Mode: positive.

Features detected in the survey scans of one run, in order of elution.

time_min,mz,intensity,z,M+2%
17.11,399.309,2.8e1,-,-
17.11,1127.483,2.6e1,-,-
17.11,393.300,1.5e1,-,-
17.12,566.569,6.9e1,-,-
17.12,676.669,4.5e1,-,-
17.12,624.639,4.3e1,-,-
17.12,623.637,3.2e1,-,-
17.12,927.509,2.8e1,-,-
17.12,575.528,2.7e1,-,-
17.12,868.457,1.8e1,-,-
17.12,550.533,5.6e1,-,-
17.12,618.591,5.0e1,-,-
17.12,524.515,4.4e1,-,-
17.12,644.619,3.8e1,-,-
17.12,748.519,3.1e1,-,-
17.12,649.641,2.9e1,-,-
17.12,385.296,2.8e1,-,-
17.12,658.514,2.2e1,-,-
17.12,547.509,1.9e1,-,-
17.12,633.619,1.8e1,-,-
17.12,639.666,1.8e1,-,-
17.13,592.584,7.0e1,-,-
17.13,582.593,6.8e1,-,-
17.13,869.448,4.8e1,-,-
17.13,562.538,4.3e1,-,-
17.13,413.272,3.4e1,-,-
17.13,443.339,3.1e1,-,-
17.13,273.172,2.9e1,-,-
17.13,705.531,2.5e1,-,-
17.13,217.109,2.4e1,-,-
17.13,473.357,2.1e1,-,-
17.13,495.469,1.8e1,-,-
17.14,606.598,6.9e1,-,-
17.14,564.548,5.7e1,-,-
17.14,574.536,4.2e1,-,-
17.14,401.289,3.9e1,-,-
17.14,556.581,2.6e1,-,-
17.14,631.582,2.3e1,-,-
17.14,774.556,2.2e1,-,-
17.14,368.394,2.2e1,-,-
17.15,576.545,5.2e1,1,-
17.15,721.518,3.9e1,-,-
17.15,487.369,3.5e1,-,-
17.15,534.510,3.3e1,-,-
17.15,420.330,2.1e1,-,-
17.15,706.716,1.8e1,-,-
17.16,701.412,7.2e1,-,-
17.16,736.551,5.3e1,-,-
17.16,742.506,5.3e1,-,-
17.16,540.548,4.2e1,-,-
17.16,645.623,2.8e1,-,-
17.16,520.486,2.6e1,-,-
17.16,633.443,1.8e1,-,-
17.17,538.533,4.9e1,-,-
17.17,844.643,4.5e1,1,-
17.17,548.525,3.9e1,-,-
17.17,664.670,3.4e1,-,-
17.17,722.514,3.3e1,-,-
17.17,313.245,2.8e1,-,-
17.17,539.547,2.6e1,-,-
17.17,1028.554,2.5e1,-,-
17.17,584.614,2.2e1,-,-
17.17,509.479,1.7e1,-,-
17.17,419.322,6.4e1,-,-
17.17,579.573,3.6e1,-,-
17.17,487.360,3.4e1,-,-
17.17,1356.960,3.3e1,-,-
17.17,688.667,3.1e1,-,-
17.17,511.498,2.4e1,-,-
17.17,563.535,2.4e1,-,-
17.17,473.357,2.1e1,-,-
17.18,580.588,5.7e1,-,-
17.18,1347.889,4.8e1,1,70
17.18,536.522,4.7e1,-,-
17.18,778.551,3.2e1,-,-
17.18,553.553,3.0e1,-,-
17.18,737.558,3.0e1,-,-
17.18,779.556,2.8e1,-,-
17.18,698.660,1.9e1,-,-
17.19,399.314,4.1e1,-,-
17.19,217.115,2.5e1,-,-
17.19,527.533,1.8e1,-,-
17.19,732.514,1.7e1,-,-
17.20,795.506,7.3e1,-,-
17.20,650.664,5.1e1,-,-
17.20,621.429,2.5e1,-,-
17.20,598.526,2.4e1,-,-
17.20,523.509,2.4e1,-,-
17.20,691.695,2.2e1,-,-
17.20,504.453,2.1e1,-,-
17.20,111.020,1.7e1,-,-
17.21,592.577,6.0e1,-,-
17.21,593.595,4.1e1,-,-
17.21,790.558,3.7e1,-,-
17.21,611.639,2.9e1,-,-
17.21,508.470,2.5e1,-,-
17.21,557.463,2.1e1,-,-
17.21,102.092,1.9e1,-,-
17.21,706.533,1.8e1,-,-
17.22,594.603,6.9e1,-,-
